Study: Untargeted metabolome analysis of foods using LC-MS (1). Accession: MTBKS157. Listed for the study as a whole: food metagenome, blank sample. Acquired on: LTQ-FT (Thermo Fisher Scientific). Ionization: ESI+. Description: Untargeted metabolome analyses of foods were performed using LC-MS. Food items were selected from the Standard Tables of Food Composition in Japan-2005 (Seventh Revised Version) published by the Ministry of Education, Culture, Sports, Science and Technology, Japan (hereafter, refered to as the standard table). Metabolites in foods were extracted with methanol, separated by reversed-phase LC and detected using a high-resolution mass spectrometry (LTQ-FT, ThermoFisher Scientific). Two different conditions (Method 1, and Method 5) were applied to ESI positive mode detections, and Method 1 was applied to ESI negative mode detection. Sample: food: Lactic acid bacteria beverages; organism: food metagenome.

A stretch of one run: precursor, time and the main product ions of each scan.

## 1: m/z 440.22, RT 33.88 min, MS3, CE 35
# mz,rel. int. [%]
244.1154,100

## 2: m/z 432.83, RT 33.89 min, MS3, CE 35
# mz,rel. int. [%]
424.9029,9
423.9740,100
410.1802,9
359.3645,20
350.3249,19
263.1887,66

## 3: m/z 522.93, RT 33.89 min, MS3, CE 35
# mz,rel. int. [%]
514.0281,7
489.5659,8
479.2820,22
441.6783,29
432.8740,90
424.3061,5
417.8719,100
200.9381,14

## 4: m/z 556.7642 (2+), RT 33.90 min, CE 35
# mz,rel. int. [%]
788.5262,10
765.4213,4
547.5475,5
544.3853,6
538.7523,37
538.1251,13
529.5684,5
528.2366,6
466.7437,49
457.7714,8
448.7990,100
439.7948,6
433.8593,39

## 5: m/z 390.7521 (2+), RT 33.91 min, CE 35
# mz,rel. int. [%]
539.5253,15
538.4311,100
537.5544,56
441.2661,32
440.3393,29
342.2200,29
341.2968,30
245.1096,29
244.1462,61

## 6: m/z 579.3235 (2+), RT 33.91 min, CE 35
# mz,rel. int. [%]
915.5709,14
914.5229,100
897.5154,29
896.5202,50
880.5357,6
879.5247,13
878.4643,9
860.5798,36
843.7994,13
718.5037,14
700.3292,10
684.7422,5
664.4075,12
659.0661,4
615.9976,4
609.2141,5
572.1765,4
570.3266,50
561.6008,69
556.4496,11
553.5447,11
552.4781,94
543.7753,6
537.4218,35
498.2337,5
497.3863,8
440.3149,18
244.2244,54

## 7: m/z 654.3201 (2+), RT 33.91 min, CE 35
# mz,rel. int. [%]
645.3762,17
636.4927,45
627.3826,6
573.4156,4
564.3854,13
555.3378,6
547.0369,21
546.4138,100
537.5888,6
531.6317,76
498.4022,4

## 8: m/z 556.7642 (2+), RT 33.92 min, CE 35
# mz,rel. int. [%]
789.4840,4
788.5402,10
547.6991,9
539.3284,9
538.6558,25
467.4524,9
466.7774,39
457.6682,7
448.8685,100
439.6840,5
433.8828,36

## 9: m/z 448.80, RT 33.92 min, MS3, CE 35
# mz,rel. int. [%]
441.5259,6
439.7876,100
430.8048,16
383.2707,23
374.2826,17
309.8626,6
243.0806,11

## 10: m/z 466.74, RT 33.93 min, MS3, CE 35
# mz,rel. int. [%]
457.7845,30
449.5730,31
448.7414,100
446.9995,7
439.7669,26
433.8551,47
401.1683,18
372.2704,6
260.4870,7
243.0754,12

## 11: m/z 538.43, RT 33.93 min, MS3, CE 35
# mz,rel. int. [%]
521.3455,5
520.4291,100
519.5709,13
510.5436,9
425.3821,10
423.4414,10
410.3586,5
394.3817,9
342.4293,5
324.3981,30
323.3398,27

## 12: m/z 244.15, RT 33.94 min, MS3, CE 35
# mz,rel. int. [%]
227.1405,90
146.9870,100
130.0927,10
128.9652,4

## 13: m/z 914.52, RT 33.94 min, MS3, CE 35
# mz,rel. int. [%]
896.5444,100
878.6667,7
861.6368,4
860.5358,67
843.3588,11
842.5093,19
830.5255,27
799.6130,5
752.5511,9
736.5305,7
735.7200,10
664.3137,6

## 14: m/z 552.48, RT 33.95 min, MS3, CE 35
# mz,rel. int. [%]
537.3979,21
534.4166,16
533.2344,11
479.4800,12
465.3229,19
462.2422,16
430.0166,21
245.1706,18
244.1850,100

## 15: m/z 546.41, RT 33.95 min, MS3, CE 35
# mz,rel. int. [%]
537.9930,43
537.3765,100
528.7791,8
502.0611,15
478.9836,4
470.1849,6
445.4045,11
436.6941,7
431.1927,4

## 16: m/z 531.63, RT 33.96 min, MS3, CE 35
# mz,rel. int. [%]
522.5287,31
495.8876,22
486.9036,50
430.2908,100
416.5063,12
409.2840,9
320.2426,5

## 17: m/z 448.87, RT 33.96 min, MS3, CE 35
# mz,rel. int. [%]
441.9583,6
440.3500,27
439.7496,100
431.5688,5
430.8765,13
383.9536,5
383.2505,38
374.2824,28
261.2143,9
243.2156,6

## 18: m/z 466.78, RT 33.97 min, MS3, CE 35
# mz,rel. int. [%]
457.8557,33
448.8728,100
440.5613,38
439.8147,30
433.7600,54
424.9825,37
401.2735,7
390.1145,17
383.2022,19
261.0247,6
243.3811,8

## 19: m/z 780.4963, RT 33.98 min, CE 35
# mz,rel. int. [%]
763.4805,16
762.5711,4
634.5528,6
553.4141,15
537.4896,100
519.4482,17
509.5523,8
440.2315,41
323.2865,10
244.0744,29

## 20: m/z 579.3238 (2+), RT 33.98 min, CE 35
# mz,rel. int. [%]
915.4706,7
914.4947,86
897.5609,26
896.4957,61
879.5579,12
860.5632,17
843.5953,4
830.5342,8
718.5832,14
700.4805,9
570.4747,33
569.7003,4
561.5416,85
553.6069,5
552.4630,100
543.3976,9
537.4391,42
528.5882,5
506.3127,4
497.8455,6
440.2846,11
244.1219,46

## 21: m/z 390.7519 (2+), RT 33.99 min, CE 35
# mz,rel. int. [%]
635.4852,5
554.4492,5
539.4767,14
538.4489,100
537.3863,37
441.2830,28
440.2481,25
342.2472,20
341.3125,26
245.1930,17
244.1207,52

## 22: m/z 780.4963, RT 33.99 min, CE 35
# mz,rel. int. [%]
767.9352,6
765.6141,8
764.5333,26
763.5519,8
749.6844,5
653.4424,9
635.6046,5
554.3583,18
539.4692,15
538.4604,100
537.5142,43
521.4791,8
520.4724,14
519.6067,10
510.4700,6
509.6547,5
442.3088,7
441.2771,32
440.2489,28
323.3738,13
245.0855,10
244.1694,30

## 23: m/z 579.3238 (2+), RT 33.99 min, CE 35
# mz,rel. int. [%]
915.5830,34
914.5042,75
898.5024,9
897.5285,42
896.5246,49
879.5626,7
861.4551,8
860.5361,18
843.3874,6
830.7120,4
718.4995,14
700.4617,11
656.3550,4
570.9908,15
570.3507,81
562.4954,11
561.5241,81
553.6506,10
552.5956,100
543.6674,17
537.4804,29
515.9910,5
498.1461,6
440.3268,12
245.3308,6
244.1295,53

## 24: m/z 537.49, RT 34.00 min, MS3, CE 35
# mz,rel. int. [%]
519.4670,100
509.5161,8
438.3656,5
424.3840,13
341.2793,15
323.3633,43

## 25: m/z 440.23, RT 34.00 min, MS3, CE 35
# mz,rel. int. [%]
244.0832,100

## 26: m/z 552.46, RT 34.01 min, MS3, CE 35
# mz,rel. int. [%]
543.3238,41
525.6317,4
494.3204,7
479.6856,13
466.1185,8
440.3403,21
244.1513,100

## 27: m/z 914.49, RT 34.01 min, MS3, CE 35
# mz,rel. int. [%]
896.4771,100
879.5433,11
878.8795,13
860.6362,66
860.0335,5
843.4868,13
842.6160,35
830.5994,41
813.1257,9
752.4777,4
735.3651,7
699.5867,4

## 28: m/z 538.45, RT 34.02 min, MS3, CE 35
# mz,rel. int. [%]
521.3134,6
520.3809,100
510.4653,13
425.3846,5
423.4576,7
394.2507,5
342.4001,7
324.4024,34
323.2787,25

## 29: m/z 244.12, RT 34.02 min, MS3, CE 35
# mz,rel. int. [%]
226.9959,100
147.0409,94
130.0476,11

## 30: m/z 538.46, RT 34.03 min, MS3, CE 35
# mz,rel. int. [%]
521.4558,8
520.5429,100
519.8904,7
510.6466,11
425.2979,7
423.3603,13
410.0665,6
342.5852,4
324.4012,28
323.4342,31

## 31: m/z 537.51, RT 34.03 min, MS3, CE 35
# mz,rel. int. [%]
520.7145,8
519.5030,100
510.3522,6
450.3666,8
422.5737,14
409.1496,11
393.5326,12
341.6462,6
327.7919,7
327.1734,11
324.5502,10
323.5521,18
306.0013,18

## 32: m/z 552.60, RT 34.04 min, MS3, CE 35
# mz,rel. int. [%]
544.3350,6
543.4747,95
537.5079,4
534.9734,23
523.8091,10
479.2830,27
440.4473,11
244.1548,100
227.3212,5

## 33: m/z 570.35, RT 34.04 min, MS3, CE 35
# mz,rel. int. [%]
562.5493,4
561.4612,64
556.4166,8
554.2878,8
553.5833,38
552.4105,100
544.8055,6
544.0006,6
543.3678,52
537.2877,54
528.9130,19
522.4781,4
464.5445,7
458.3245,10
452.7352,14
305.1248,16
244.1907,43

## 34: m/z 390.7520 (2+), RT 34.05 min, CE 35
# mz,rel. int. [%]
553.3506,4
537.4057,100
440.3246,33
341.3722,31
244.1241,51

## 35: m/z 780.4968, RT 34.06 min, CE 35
# mz,rel. int. [%]
763.4556,16
762.3389,10
634.5243,8
553.4630,14
537.4794,100
519.3964,17
509.5325,11
440.2950,43
393.3533,5
341.3626,4
323.2626,13
244.1749,28

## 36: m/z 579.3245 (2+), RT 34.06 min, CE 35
# mz,rel. int. [%]
915.4980,16
914.5449,100
897.5383,30
896.4268,63
879.6765,5
860.5573,20
805.4039,6
767.4127,5
760.4790,4
727.2515,6
718.6049,10
700.3941,5
689.9650,5
649.3112,4
642.0870,6
614.7664,18
570.5097,28
567.6612,5
565.2593,14
561.4721,79
553.0090,13
552.3581,90
543.4686,5
540.0322,4
538.4651,5
537.5299,45
522.5965,5
515.9413,4
498.4726,4
471.3722,5
440.3688,7
245.3427,6
244.1587,43

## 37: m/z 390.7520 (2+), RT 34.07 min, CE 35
# mz,rel. int. [%]
539.4272,12
538.4376,100
537.4142,43
442.2890,5
441.3032,32
440.4007,25
382.4057,5
342.2743,23
341.2461,29
245.1201,25
244.1140,60

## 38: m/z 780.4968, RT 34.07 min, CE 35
# mz,rel. int. [%]
767.5496,11
765.5831,9
764.5333,19
763.6662,15
751.1790,6
742.3768,5
735.2177,7
729.3481,7
710.7486,4
653.4811,7
635.5226,6
555.5316,6
554.4238,16
553.3463,6
539.5159,30
538.4702,100
537.3742,37
521.3834,6
520.4221,12
519.3906,8
510.5016,13
442.3643,8
441.2493,38
440.1866,27
324.3436,11
323.2650,10
245.2145,17
244.0975,34

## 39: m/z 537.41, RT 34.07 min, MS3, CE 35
# mz,rel. int. [%]
520.4675,5
519.4597,100
509.4677,14
424.4624,10
422.3335,8
393.4224,8
341.3771,15
323.3493,55
310.1910,5

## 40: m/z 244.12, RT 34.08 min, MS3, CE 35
# mz,rel. int. [%]
227.1015,82
226.1073,6
146.9831,100
129.9099,12
128.8650,5
